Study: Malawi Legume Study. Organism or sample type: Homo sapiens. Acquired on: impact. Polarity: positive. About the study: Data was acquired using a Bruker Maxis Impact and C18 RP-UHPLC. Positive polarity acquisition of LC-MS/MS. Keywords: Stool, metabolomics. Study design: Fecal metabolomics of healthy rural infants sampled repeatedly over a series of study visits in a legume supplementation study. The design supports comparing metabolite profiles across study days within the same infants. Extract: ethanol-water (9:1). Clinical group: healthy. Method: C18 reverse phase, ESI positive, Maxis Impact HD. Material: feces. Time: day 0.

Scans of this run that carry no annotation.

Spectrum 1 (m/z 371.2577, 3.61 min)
<peaks>
353.2454 100%,
354.2544 20%,
211.1505 14%,
213.1405 13%,
348.0269 13%,
157.1016 11%,
199.1613 11%,
172.1203 11%,
121.0636 11%,
369.3525 10%,
327.2342 10%,
237.1686 10%,
326.6631 9%,
326.9223 9%,
343.9882 9%,
95.0852 8%,
235.9275 8%,
168.0710 8%,
127.9871 8%,
185.1350 8%,
340.3113 8%,
133.1066 8%
</peaks>

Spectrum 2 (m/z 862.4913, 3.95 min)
<peaks>
116.0718 100%,
279.1344 72%,
136.0786 32%,
396.2232 28%,
805.7933 17%,
824.4764 15%,
824.8411 14%,
325.1878 13%,
280.1430 12%,
862.4988 11%,
824.1433 11%,
769.4368 10%,
169.1333 9%,
249.1004 9%,
227.1756 9%,
199.1811 8%,
266.1286 8%,
313.1553 8%,
768.1094 8%,
806.1221 8%,
397.2312 7%,
351.2206 7%
</peaks>

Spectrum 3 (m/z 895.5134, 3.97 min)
<peaks>
215.1412 100%,
325.1862 15%,
509.3124 12%,
216.1421 11%,
227.1741 10%,
396.2104 10%,
171.1123 9%,
824.1324 8%,
622.3857 8%,
838.8199 8%,
378.2093 8%,
838.4628 8%,
814.8938 7%,
116.0700 7%,
839.1455 7%,
436.4979 7%,
512.3373 7%,
228.1297 6%,
169.1225 6%,
768.1163 6%,
243.0731 6%,
378.1674 6%
</peaks>

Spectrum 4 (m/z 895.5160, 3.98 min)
<peaks>
215.1410 100%,
216.1423 20%,
895.5138 17%,
215.1152 10%,
769.7781 9%,
325.1924 9%,
136.0795 8%,
378.2016 7%,
509.3188 6%,
892.3383 6%,
228.1386 6%,
795.1432 6%,
396.2271 5%,
622.3863 5%,
313.1897 5%,
823.8083 5%,
839.1703 5%,
436.2412 5%,
623.4058 5%,
740.3919 5%,
357.1119 5%,
378.1632 5%
</peaks>

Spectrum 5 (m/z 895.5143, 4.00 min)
<peaks>
215.1404 100%,
895.5175 17%,
378.2000 13%,
509.3100 10%,
379.2007 9%,
216.1472 9%,
136.0759 8%,
892.3472 8%,
583.2576 7%,
297.1256 7%,
584.2618 7%,
143.1239 7%,
266.1247 7%,
367.2319 6%,
169.1388 5%,
800.1207 5%,
86.0973 4%,
171.1182 4%,
824.1237 4%,
325.1836 4%,
566.3290 4%,
758.0397 4%
</peaks>

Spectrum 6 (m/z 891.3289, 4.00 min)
<peaks>
215.1409 100%,
583.2585 24%,
325.1868 16%,
169.1346 13%,
468.2364 12%,
136.0765 11%,
297.1194 11%,
143.1176 11%,
378.2048 10%,
759.2640 10%,
396.2311 10%,
838.4908 10%,
357.2065 9%,
509.3113 9%,
622.4019 9%,
649.1577 8%,
876.1522 8%,
436.2123 7%,
885.4128 7%,
532.9888 7%,
542.6757 7%,
584.2671 7%
</peaks>

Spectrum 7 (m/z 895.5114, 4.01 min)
<peaks>
215.1405 100%,
378.2032 18%,
325.1883 17%,
216.1429 16%,
396.2239 14%,
824.1361 13%,
583.2542 11%,
895.5161 10%,
268.1704 8%,
509.3191 8%,
143.1198 7%,
216.1225 7%,
241.1649 7%,
891.3434 7%,
679.4120 7%,
838.8375 6%,
298.1274 6%,
198.0072 5%,
228.1355 5%,
584.2617 5%,
808.4537 5%,
221.1120 5%
</peaks>

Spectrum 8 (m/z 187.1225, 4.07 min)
<peaks>
187.1239 100%,
114.9724 11%,
152.9904 10%,
165.0426 9%,
181.0198 9%,
173.9929 8%,
140.0370 8%,
181.9562 8%,
83.0808 7%,
84.9584 7%,
173.1175 7%,
167.0423 6%,
129.0725 6%,
135.0874 6%,
97.9659 6%,
116.9724 6%,
151.0771 4%
</peaks>

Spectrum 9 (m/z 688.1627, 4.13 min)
<peaks>
133.0865 100%,
89.0599 53%,
199.1278 38%,
188.1029 33%,
221.1403 24%,
102.0673 23%,
117.0930 23%,
276.1475 21%,
80.0566 20%,
155.1029 20%,
87.0460 17%,
177.1113 16%,
640.5198 15%,
316.1803 14%,
180.1365 13%,
251.0356 13%,
567.7107 13%,
490.3109 12%,
273.8041 12%,
554.0370 12%,
118.0932 12%,
167.0199 12%
</peaks>

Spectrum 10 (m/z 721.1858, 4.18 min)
<peaks>
133.0869 100%,
89.0615 66%,
177.1160 45%,
199.1266 30%,
221.1426 21%,
212.1348 20%,
117.0910 18%,
146.0977 17%,
188.1135 15%,
309.1850 15%,
608.3355 13%,
178.1126 13%,
155.1021 11%,
175.0930 11%,
254.1408 11%,
607.3290 10%,
656.0167 10%,
86.0991 10%,
219.0170 10%,
343.3034 10%,
315.1991 9%,
144.0796 9%
</peaks>

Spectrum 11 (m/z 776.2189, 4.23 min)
<peaks>
133.0872 100%,
89.0590 50%,
299.1405 48%,
177.1146 32%,
102.0701 28%,
265.1656 25%,
168.1063 21%,
221.1472 21%,
199.1279 18%,
300.1438 16%,
90.0634 16%,
131.0716 14%,
219.1227 13%,
80.0583 12%,
212.1349 11%,
353.2011 10%,
441.2843 10%,
769.4487 10%,
117.0919 9%,
285.1272 9%,
475.1739 9%,
690.0092 9%
</peaks>

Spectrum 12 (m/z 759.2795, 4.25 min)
<peaks>
759.2849 100%,
297.1250 53%,
583.2548 47%,
584.2538 24%,
298.1284 15%,
585.2630 6%,
299.1404 6%,
177.1134 5%,
742.2790 5%,
269.1287 5%,
284.1195 4%,
655.7632 4%,
703.3938 4%,
297.0895 4%,
476.1833 4%,
433.0954 4%,
237.1026 4%,
581.4240 4%,
279.1038 3%,
660.5665 3%,
749.1816 3%,
757.7633 3%
</peaks>

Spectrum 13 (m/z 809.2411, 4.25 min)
<peaks>
89.0607 100%,
133.0862 70%,
124.0828 46%,
177.1113 34%,
199.1240 29%,
243.1564 26%,
265.1630 18%,
155.1000 16%,
144.0795 15%,
232.1287 13%,
90.0627 12%,
131.0757 12%,
287.1744 12%,
441.2715 12%,
117.0921 12%,
134.0880 11%,
327.2077 11%,
102.0698 10%,
222.1446 10%,
353.2133 10%,
168.1069 10%,
250.8277 10%
</peaks>

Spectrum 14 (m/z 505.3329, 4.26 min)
<peaks>
505.3293 100%,
177.1251 13%,
188.1045 11%,
89.0607 10%,
207.0538 10%,
492.4203 9%,
255.1378 8%,
163.0312 7%,
280.1389 7%,
336.8438 7%,
499.2652 6%,
277.0987 6%,
311.0439 6%,
340.1393 6%,
177.0387 6%,
262.1289 6%,
337.1727 6%,
461.2416 6%,
466.9127 6%,
482.2583 6%,
418.2740 6%,
182.0637 5%
</peaks>

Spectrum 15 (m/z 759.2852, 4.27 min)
<peaks>
583.2503 100%,
297.1234 73%,
759.2792 71%,
584.2637 26%,
299.1338 22%,
298.1264 16%,
300.1470 11%,
284.1440 10%,
449.1906 9%,
515.2802 8%,
590.6391 8%,
585.2596 8%,
210.1198 7%,
271.0990 7%,
103.0315 7%,
675.1372 7%,
744.6551 7%,
587.1541 7%,
708.4130 6%,
584.2030 6%,
678.7990 6%,
523.2310 6%
</peaks>

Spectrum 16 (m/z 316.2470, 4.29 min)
<peaks>
316.2458 100%,
85.0298 36%,
149.0598 22%,
257.1798 15%,
155.1425 4%,
257.1555 4%,
105.0247 3%,
154.9351 3%,
212.9630 3%,
240.0127 3%,
255.1445 3%,
224.9285 3%,
251.9623 3%,
288.9023 3%,
299.1379 3%,
300.2680 3%,
119.0787 2%,
250.9371 2%,
215.0100 2%,
292.9352 2%,
144.1021 2%,
150.0650 2%
</peaks>

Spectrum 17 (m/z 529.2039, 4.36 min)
<peaks>
89.0583 100%,
133.0840 53%,
80.0547 28%,
124.0781 27%,
155.0967 22%,
177.1099 22%,
102.0679 21%,
146.0932 19%,
254.1431 18%,
168.1061 17%,
111.0742 14%,
161.0605 14%,
87.0413 14%,
144.0739 14%,
283.1665 13%,
199.1236 12%,
197.7850 12%,
277.1411 11%,
409.1243 11%,
450.2956 11%,
529.1980 11%,
145.0830 10%
</peaks>

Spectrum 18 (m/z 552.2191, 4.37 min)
<peaks>
133.0839 100%,
89.0585 72%,
529.2054 66%,
177.1092 60%,
102.0656 39%,
146.0923 36%,
124.0787 28%,
511.1973 26%,
221.1330 23%,
155.0964 23%,
413.2332 20%,
431.2397 18%,
80.0536 17%,
199.1230 16%,
395.2202 14%,
168.1055 12%,
493.1828 11%,
530.2047 11%,
87.0432 10%,
237.1330 9%,
111.0706 8%,
188.1034 8%
</peaks>

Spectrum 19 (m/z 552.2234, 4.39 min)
<peaks>
529.2089 100%,
413.2348 71%,
89.0587 68%,
133.0860 53%,
431.2468 47%,
511.1992 45%,
177.1126 44%,
80.0543 37%,
493.1911 36%,
124.0820 36%,
146.0948 33%,
530.2079 32%,
395.2251 29%,
102.0684 28%,
155.0991 21%,
168.1096 20%,
414.2357 19%,
111.0742 19%,
512.1922 18%,
188.1007 17%,
144.0775 16%,
494.2007 16%
</peaks>

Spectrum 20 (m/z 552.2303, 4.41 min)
<peaks>
529.2128 100%,
413.2384 35%,
431.2481 28%,
493.1951 28%,
511.2119 27%,
133.0863 26%,
530.2184 25%,
89.0610 19%,
395.2216 19%,
531.2102 17%,
177.1134 15%,
144.0797 10%,
124.0807 10%,
232.1325 9%,
214.1082 9%,
529.1494 8%,
432.2506 8%,
512.2141 7%,
168.1090 7%,
494.1888 7%,
166.0922 7%,
221.1380 6%
</peaks>

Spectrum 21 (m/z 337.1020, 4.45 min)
<peaks>
337.1066 100%,
286.0792 8%,
256.0771 7%,
144.0684 6%,
145.1036 6%,
267.0896 6%,
295.1948 6%,
183.0403 6%,
235.1098 6%,
283.9218 5%,
288.9680 5%,
311.1017 5%,
323.0697 5%,
285.1121 5%,
301.1210 5%,
170.9677 5%,
174.9866 5%,
301.1618 5%,
274.0863 4%,
277.1385 4%,
295.0681 4%,
297.1067 4%
</peaks>

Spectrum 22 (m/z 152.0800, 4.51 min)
<peaks>
129.0623 100%,
152.0799 62%,
124.0567 38%,
133.0610 21%,
128.9936 21%,
100.0417 20%,
143.0706 18%,
109.0478 17%,
114.0350 17%,
138.0702 17%,
117.0425 17%,
138.0476 17%,
129.0261 14%,
150.0789 12%,
138.0201 11%,
149.9387 9%
</peaks>

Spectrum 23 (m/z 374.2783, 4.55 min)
<peaks>
355.2647 100%,
356.2676 28%,
374.2776 10%,
337.2523 8%,
199.1496 8%,
245.1551 7%,
213.1652 6%,
254.2058 6%,
159.1178 5%,
239.1817 5%,
227.1814 5%,
357.2724 5%,
145.1026 4%,
273.1878 4%,
185.1325 4%,
157.1012 3%,
173.1347 3%,
211.1464 3%,
227.1422 2%,
319.2423 2%,
147.1186 2%,
240.1868 2%
</peaks>

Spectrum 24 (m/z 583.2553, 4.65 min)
<peaks>
583.2539 100%,
297.1259 33%,
299.1424 6%,
450.2019 3%,
199.0253 3%,
298.1316 3%,
451.2085 2%,
269.1325 2%,
237.1044 2%,
241.1015 2%,
330.1599 2%,
89.0628 2%,
225.0976 2%,
435.1788 2%,
240.1312 2%,
136.0736 1%,
537.9272 1%,
375.6795 1%,
142.9425 1%,
224.0916 1%,
346.1926 1%,
133.0860 1%
</peaks>

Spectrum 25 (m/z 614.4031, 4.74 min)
<peaks>
511.2077 100%,
383.3319 60%,
413.2364 42%,
419.3506 41%,
577.3711 37%,
512.2006 35%,
529.2193 33%,
493.2011 30%,
213.9708 27%,
402.3490 26%,
395.2362 25%,
552.2329 24%,
559.3708 23%,
401.3416 23%,
154.9301 19%,
166.0904 18%,
135.1200 18%,
420.3540 17%,
384.3365 17%,
486.1445 17%,
217.1973 14%,
284.1115 14%
</peaks>

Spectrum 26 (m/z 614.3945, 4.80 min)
<peaks>
383.3349 100%,
384.3340 24%,
141.0206 22%,
365.3205 19%,
511.2025 16%,
401.3394 16%,
559.3605 14%,
255.2081 10%,
512.2142 10%,
147.1165 9%,
81.0725 9%,
159.0303 8%,
413.2355 8%,
161.1376 8%,
201.1643 8%,
386.3492 8%,
589.0151 7%,
135.1221 7%,
159.1160 6%,
544.4276 6%,
133.0883 6%,
302.9815 6%
</peaks>

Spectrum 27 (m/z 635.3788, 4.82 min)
<peaks>
635.3750 100%,
459.3451 51%,
460.3634 33%,
418.2266 11%,
614.2355 10%,
480.9237 10%,
492.3720 10%,
459.2718 9%,
505.0999 9%,
546.1166 8%,
466.7041 8%,
373.9472 7%,
199.0163 7%,
581.3282 7%,
614.6443 7%,
383.3319 7%,
493.4467 7%,
160.9260 7%,
237.0915 7%,
287.7830 7%,
299.1491 7%,
174.0274 6%
</peaks>

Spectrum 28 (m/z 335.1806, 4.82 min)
<peaks>
331.2193 100%,
206.9607 63%,
262.9304 52%,
306.8640 49%,
162.0915 44%,
177.8622 41%,
311.0062 39%,
225.1336 38%,
288.0251 38%,
173.1362 37%,
243.8965 34%,
330.9191 34%,
136.9199 30%,
168.9037 30%,
218.1720 30%,
289.0406 30%,
328.2301 30%,
335.1833 30%,
283.1159 25%,
163.1091 24%,
266.9532 24%,
204.8960 23%
</peaks>

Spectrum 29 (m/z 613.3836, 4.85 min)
<peaks>
383.3329 100%,
384.3291 23%,
89.0612 21%,
577.3787 19%,
401.3445 18%,
365.3205 18%,
227.1876 14%,
559.3615 14%,
215.1770 13%,
413.2262 13%,
560.3620 13%,
216.0385 12%,
561.3877 12%,
366.3331 12%,
402.3313 11%,
210.9040 9%,
256.8163 9%,
234.1740 9%,
395.2242 9%,
496.3976 9%,
512.2026 9%,
175.1321 8%
</peaks>

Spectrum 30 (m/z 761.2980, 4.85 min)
<peaks>
299.1381 100%,
475.1792 76%,
583.2540 36%,
297.1277 28%,
759.2971 19%,
584.2541 15%,
241.1380 14%,
679.9744 11%,
644.9307 10%,
243.1369 10%,
549.5555 10%,
604.9724 10%,
742.8938 9%,
491.2682 9%,
700.5780 9%,
86.0949 9%,
417.2151 9%,
474.1711 9%,
477.1774 9%,
585.2635 9%,
669.7044 9%,
313.1236 8%
</peaks>

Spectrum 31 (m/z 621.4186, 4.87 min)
<peaks>
621.4166 100%,
540.0114 12%,
477.9894 12%,
287.9502 10%,
331.9572 8%,
558.0144 8%,
413.9781 7%,
243.9395 7%,
247.9375 6%,
329.9596 6%,
246.9213 6%,
290.9275 6%,
393.9713 5%,
285.9537 5%,
274.9347 4%,
269.9347 4%,
245.9354 4%,
475.9971 4%,
248.9183 4%,
394.9729 4%,
349.9627 3%,
292.9300 3%
</peaks>

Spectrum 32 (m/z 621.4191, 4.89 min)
<peaks>
621.4165 100%,
540.0062 26%,
393.9652 23%,
245.9387 15%,
289.9444 12%,
329.9567 11%,
212.9177 10%,
558.0113 10%,
244.9326 10%,
475.9884 9%,
351.9622 9%,
246.9303 9%,
311.9467 9%,
243.9439 8%,
413.9845 8%,
274.9332 8%,
541.0084 7%,
331.9555 7%,
204.9691 7%,
415.9786 7%,
269.9300 6%,
267.9408 6%
</peaks>

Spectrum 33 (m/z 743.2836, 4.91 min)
<peaks>
299.1416 100%,
461.1916 36%,
457.1620 25%,
270.8685 16%,
299.2010 14%,
241.1336 14%,
526.2598 12%,
449.0236 12%,
452.7493 12%,
168.0818 11%,
459.1688 11%,
540.9653 11%,
661.0217 11%,
735.8624 11%,
281.1320 11%,
300.1427 11%,
651.0292 10%,
225.1058 10%,
430.8107 10%,
659.0985 10%,
671.9568 10%,
697.8493 10%
</peaks>

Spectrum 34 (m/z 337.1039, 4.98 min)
<peaks>
337.1038 100%,
329.1777 14%,
306.1749 11%,
245.1603 10%,
291.1180 9%,
207.0975 9%,
234.1097 9%,
130.0741 9%,
332.9171 8%,
335.1979 8%,
211.0603 8%,
193.0081 8%,
204.9528 8%,
239.1167 8%,
313.2063 8%,
132.9772 7%,
187.1096 7%,
167.0736 7%,
312.0964 6%,
316.9697 6%,
316.1734 6%,
335.1247 6%
</peaks>

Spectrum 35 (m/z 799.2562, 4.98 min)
<peaks>
641.2324 100%,
355.0995 43%,
642.2367 34%,
623.2176 16%,
337.0983 13%,
118.0873 12%,
639.6664 12%,
426.2002 11%,
530.0114 11%,
258.1367 10%,
293.0976 10%,
298.9879 10%,
433.0234 10%,
357.1143 10%,
410.7640 10%,
493.3328 10%,
664.2333 10%,
356.0883 9%,
361.8093 9%,
394.9810 9%,
565.8590 9%,
614.1314 9%
</peaks>

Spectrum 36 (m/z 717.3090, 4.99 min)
<peaks>
299.1396 100%,
585.2652 29%,
300.1428 20%,
431.1825 19%,
271.1419 18%,
586.5171 11%,
432.1949 10%,
576.3417 10%,
223.0099 9%,
348.0754 9%,
600.3557 9%,
617.6676 9%,
299.0960 9%,
654.0151 8%,
227.0942 8%,
421.0748 8%,
552.0575 8%,
715.7157 8%,
711.3710 8%,
272.1439 7%,
517.6726 7%,
530.8697 7%
</peaks>

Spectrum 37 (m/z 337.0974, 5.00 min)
<peaks>
335.2997 100%,
254.0054 62%,
283.0919 58%,
115.0661 55%,
230.0490 52%,
311.9688 50%,
153.0968 47%,
288.9345 45%,
331.9234 45%,
335.2312 45%,
209.1393 43%,
271.8395 43%,
328.9235 43%,
264.8174 42%,
335.1920 40%,
305.9239 38%,
269.8765 37%,
331.2119 37%,
282.9414 35%,
318.0254 35%,
213.1177 33%,
230.9525 33%
</peaks>

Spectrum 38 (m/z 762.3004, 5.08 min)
<peaks>
299.1406 100%,
475.1706 85%,
476.1764 20%,
300.1411 15%,
241.1346 10%,
225.1084 5%,
242.1384 3%,
271.1443 3%,
477.1711 3%,
762.2963 3%,
184.0728 3%,
457.1663 3%,
239.1198 2%,
585.2704 2%,
760.2919 2%,
301.1491 2%
</peaks>

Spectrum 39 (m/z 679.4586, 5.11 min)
<peaks>
679.4581 100%,
589.3200 6%,
598.2934 6%,
155.0053 6%,
498.8326 6%,
645.4733 6%,
652.9520 6%,
137.1036 5%,
242.9791 5%,
332.9517 5%,
298.0957 5%,
562.6660 5%,
328.3951 5%,
337.0908 5%,
594.4991 5%,
635.3422 5%,
197.1441 5%,
192.1355 5%,
177.0190 5%,
303.9578 5%,
607.0851 5%,
348.2594 4%
</peaks>

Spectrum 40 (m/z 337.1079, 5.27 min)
<peaks>
337.1042 100%,
318.1782 14%,
291.1526 11%,
152.9935 11%,
204.0987 10%,
246.0510 9%,
335.2228 9%,
305.1400 9%,
321.0221 9%,
135.9455 9%,
290.0911 9%,
310.9403 9%,
247.0574 8%,
302.8916 7%,
329.3874 7%,
335.3244 7%,
318.0417 6%,
332.2051 6%,
174.9003 5%,
235.1695 5%,
136.0783 5%,
243.2190 5%
</peaks>

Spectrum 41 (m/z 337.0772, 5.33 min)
<peaks>
265.1333 100%,
247.1198 53%,
335.2253 24%,
288.1407 23%,
331.2206 20%,
99.1175 20%,
335.2968 20%,
286.8882 18%,
312.9466 18%,
335.1977 16%,
96.0478 15%,
282.8786 15%,
153.1308 14%,
229.1514 14%,
280.9628 14%,
192.9689 13%,
229.1113 13%,
136.0060 12%,
262.0082 12%,
300.0910 12%,
318.2848 12%,
118.0008 11%
</peaks>

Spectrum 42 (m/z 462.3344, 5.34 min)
<peaks>
462.3407 100%,
444.3294 68%,
282.2851 34%,
426.3161 30%,
396.3113 22%,
265.1350 19%,
378.2861 16%,
318.2813 13%,
360.2942 13%,
408.2956 13%,
247.1305 13%,
336.2898 11%,
95.0147 11%,
283.2894 10%,
336.8795 10%,
414.1107 10%,
426.2734 9%,
203.1185 9%,
428.5168 9%,
257.0709 9%,
458.1758 9%,
265.2682 9%
</peaks>

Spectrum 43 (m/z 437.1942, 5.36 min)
<peaks>
437.1916 100%,
429.6579 8%,
379.3865 7%,
299.2570 7%,
320.9785 6%,
189.1717 6%,
268.2853 6%,
390.0213 6%,
392.4795 6%,
435.2341 5%,
303.7664 5%,
232.1383 5%,
415.2332 5%,
133.0659 5%,
296.9748 5%,
309.9896 5%,
375.1280 5%,
321.2947 4%,
403.0956 4%,
435.4166 4%,
85.0295 4%,
413.1118 4%
</peaks>

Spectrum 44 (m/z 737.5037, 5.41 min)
<peaks>
737.5012 100%,
653.6912 3%,
623.9091 3%,
261.0825 3%,
677.3707 2%,
653.0704 2%,
483.0392 2%,
597.9439 2%,
670.4088 2%,
243.0535 2%,
437.1918 2%,
676.2283 2%,
279.2166 2%,
329.1067 2%,
341.1722 2%,
478.8185 2%,
241.1080 2%,
312.1021 2%,
408.6797 2%,
434.1677 2%,
543.8317 2%,
667.8250 2%
</peaks>

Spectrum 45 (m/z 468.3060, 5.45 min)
<peaks>
468.3095 100%,
184.0762 49%,
104.1086 20%,
212.2107 14%,
155.0121 11%,
362.0935 11%,
395.9925 11%,
427.6895 11%,
466.3321 11%,
259.9343 10%,
283.1030 10%,
440.8630 10%,
449.1856 10%,
301.0821 9%,
303.1888 9%,
338.1797 9%,
310.7818 9%,
414.9941 9%,
277.9757 8%,
430.9575 8%,
432.0386 8%,
435.1554 8%
</peaks>

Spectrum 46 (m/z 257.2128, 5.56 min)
<peaks>
257.2097 100%,
201.1914 16%,
103.0779 15%,
88.0462 8%,
85.1051 8%,
109.1012 8%,
154.1290 7%,
186.9523 7%,
95.0855 7%,
166.9114 7%,
119.0851 5%,
148.9963 5%,
183.1761 5%,
204.9307 4%
</peaks>

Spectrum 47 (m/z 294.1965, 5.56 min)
<peaks>
294.1976 100%,
203.1136 74%,
112.0294 72%,
275.1526 28%,
149.0124 23%,
167.0239 16%,
223.0494 16%,
131.0025 14%,
121.0345 13%,
257.1429 13%,
95.0863 9%,
204.1184 7%,
109.1048 7%,
85.1004 6%,
224.1178 5%,
97.1003 5%,
203.1690 5%,
212.1213 5%,
258.2127 4%,
263.1289 4%,
111.0473 4%,
279.1431 4%
</peaks>

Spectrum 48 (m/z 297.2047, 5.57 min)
<peaks>
297.2048 100%,
282.2812 15%,
252.2694 4%,
166.8676 3%,
149.1439 2%,
223.0491 2%,
257.2529 2%,
178.0075 2%,
264.2666 2%,
204.1177 2%,
205.0994 2%,
112.0284 2%,
155.0107 2%,
295.1673 2%,
204.0809 2%,
263.3127 2%,
85.0309 2%,
114.0272 2%,
294.1792 2%,
97.1003 2%,
99.1206 2%,
153.0060 2%
</peaks>

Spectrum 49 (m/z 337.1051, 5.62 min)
<peaks>
337.1055 100%,
333.2024 11%,
282.0536 11%,
321.1497 10%,
224.9344 9%,
243.0909 8%,
317.1776 8%,
130.0475 8%,
239.0003 8%,
294.9234 8%,
317.2016 8%,
140.9868 7%,
268.2566 7%,
311.1754 7%,
150.9916 7%,
330.9568 7%,
179.0003 7%,
261.1044 6%,
276.9021 6%,
335.1873 6%,
285.0883 6%
</peaks>

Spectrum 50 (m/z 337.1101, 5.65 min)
<peaks>
337.1071 100%,
335.1884 11%,
310.9293 10%,
330.1812 9%,
276.2141 9%,
261.1058 8%,
280.1597 8%,
260.0498 7%,
134.0977 7%,
134.1690 7%,
144.0987 6%,
312.8840 6%,
210.9713 6%,
273.1393 6%,
324.1778 6%,
335.1512 6%,
281.9556 5%,
118.9220 5%,
222.1160 5%,
131.0856 5%,
153.9183 4%,
250.9422 4%
</peaks>

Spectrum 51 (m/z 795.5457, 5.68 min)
<peaks>
795.5425 100%,
279.3273 3%,
617.3850 3%,
538.5248 3%,
105.0715 2%,
143.0904 2%,
345.8271 2%,
397.0084 2%,
640.8957 2%,
272.1000 2%,
375.9116 2%,
463.2578 2%,
725.5856 2%,
762.1504 2%,
260.7265 2%,
778.6508 2%,
297.1328 2%,
381.2394 2%,
589.1742 2%,
733.6042 2%,
356.1229 2%,
501.9658 2%
</peaks>

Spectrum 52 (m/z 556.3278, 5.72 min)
<peaks>
556.3237 100%,
146.0821 54%,
313.2772 39%,
164.0924 13%,
524.0745 11%,
458.9790 9%,
314.2797 8%,
335.2314 7%,
538.2842 7%,
313.2317 7%,
538.3251 7%,
257.8975 7%,
523.5786 7%,
538.9874 7%,
554.3386 7%,
522.9568 6%,
537.3506 6%,
522.5024 6%,
554.3804 6%,
103.9821 6%,
507.2255 6%,
343.0061 5%
</peaks>

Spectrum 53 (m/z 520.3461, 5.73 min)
<peaks>
184.0753 100%,
520.3425 46%,
180.0483 11%,
457.1518 11%,
340.2933 11%,
450.8853 10%,
485.6568 10%,
262.0217 9%,
314.0697 9%,
443.8816 9%,
165.0451 8%,
224.0051 8%,
466.9307 8%,
200.8796 8%,
242.0146 8%,
276.0525 8%,
140.0731 7%,
236.9691 7%,
467.0539 7%,
518.2235 7%,
185.0628 7%,
189.9872 7%
</peaks>

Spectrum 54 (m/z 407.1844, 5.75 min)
<peaks>
407.1857 100%,
264.2717 14%,
290.1577 12%,
129.1093 11%,
364.1845 10%,
259.9236 9%,
351.1013 9%,
359.0252 9%,
303.0511 9%,
348.0001 9%,
344.1010 9%,
377.9373 9%,
384.0261 9%,
220.9701 8%,
299.1375 8%,
309.0531 8%,
365.1459 8%,
366.9461 8%,
193.9967 8%,
278.0973 8%,
210.8927 7%,
348.0527 7%
</peaks>

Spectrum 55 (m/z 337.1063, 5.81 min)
<peaks>
337.1038 100%,
306.1566 8%,
264.9487 6%,
287.1403 6%,
249.1855 6%,
300.9771 6%,
323.0693 5%,
147.1166 5%,
253.9689 5%,
276.0001 5%,
235.1693 5%,
329.9909 5%,
179.9735 5%,
265.2495 5%,
136.9265 5%,
331.2156 5%,
125.0224 4%,
327.1852 4%,
122.1056 4%,
160.9206 4%,
335.1943 4%,
320.2268 4%
</peaks>

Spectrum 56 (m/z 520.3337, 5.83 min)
<peaks>
184.0746 100%,
104.1083 46%,
455.5287 10%,
328.1932 9%,
124.0815 9%,
153.1357 8%,
461.2165 8%,
197.0435 7%,
138.9543 6%,
185.0744 6%,
176.9237 6%,
434.6565 6%,
457.9920 6%,
98.0726 5%,
339.1230 5%,
119.0854 5%,
201.9984 5%,
450.7938 5%,
501.3766 5%,
124.9998 5%,
348.2276 5%,
423.2773 5%
</peaks>

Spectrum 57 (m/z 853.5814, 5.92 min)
<peaks>
853.5886 100%,
814.1460 9%,
798.3837 7%,
851.5790 7%,
118.0007 6%,
403.2694 6%,
610.1346 6%,
645.0325 6%,
236.9892 6%,
462.5302 6%,
850.5125 6%,
473.2167 5%,
663.0522 5%,
682.2377 5%,
170.9620 5%,
359.2074 5%,
499.2731 5%,
316.0130 5%,
807.0320 5%,
740.9627 5%,
790.1247 5%,
228.1652 4%
</peaks>

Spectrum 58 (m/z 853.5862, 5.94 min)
<peaks>
853.5910 100%,
371.1779 4%,
543.3027 4%,
459.2599 4%,
525.5231 4%,
748.9778 4%,
850.5039 4%,
843.0149 4%,
422.9966 4%,
251.0809 4%,
215.1795 4%,
287.9695 4%,
334.1283 4%,
622.1040 4%,
806.0908 4%,
240.9916 3%,
605.1091 3%,
101.0675 3%,
404.9936 3%,
454.3014 3%,
184.0768 3%,
226.8152 3%
</peaks>

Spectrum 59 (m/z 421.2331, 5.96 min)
<peaks>
421.2313 100%,
419.1819 54%,
355.2156 12%,
321.1443 11%,
146.9824 7%,
322.1500 6%,
337.2077 6%,
221.0600 5%,
261.1039 3%,
85.0316 3%,
319.1900 3%,
293.1920 2%,
321.0981 2%,
133.8479 2%,
175.1453 2%,
133.1010 2%,
241.0487 2%,
285.0948 2%,
358.2249 2%,
120.9696 2%,
274.9930 2%,
323.0854 2%
</peaks>

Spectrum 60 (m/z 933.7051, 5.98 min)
<peaks>
635.4587 100%,
355.2160 86%,
337.2070 60%,
636.4577 38%,
356.2100 19%,
373.2222 17%,
319.2019 10%,
299.1405 10%,
639.4550 9%,
637.4584 8%,
341.1985 8%,
343.2205 8%,
475.1776 7%,
243.0936 7%,
338.2107 6%,
244.1008 5%,
261.1018 5%,
320.1971 5%,
231.0439 4%,
319.0107 4%,
637.4200 4%,
638.4630 4%
</peaks>
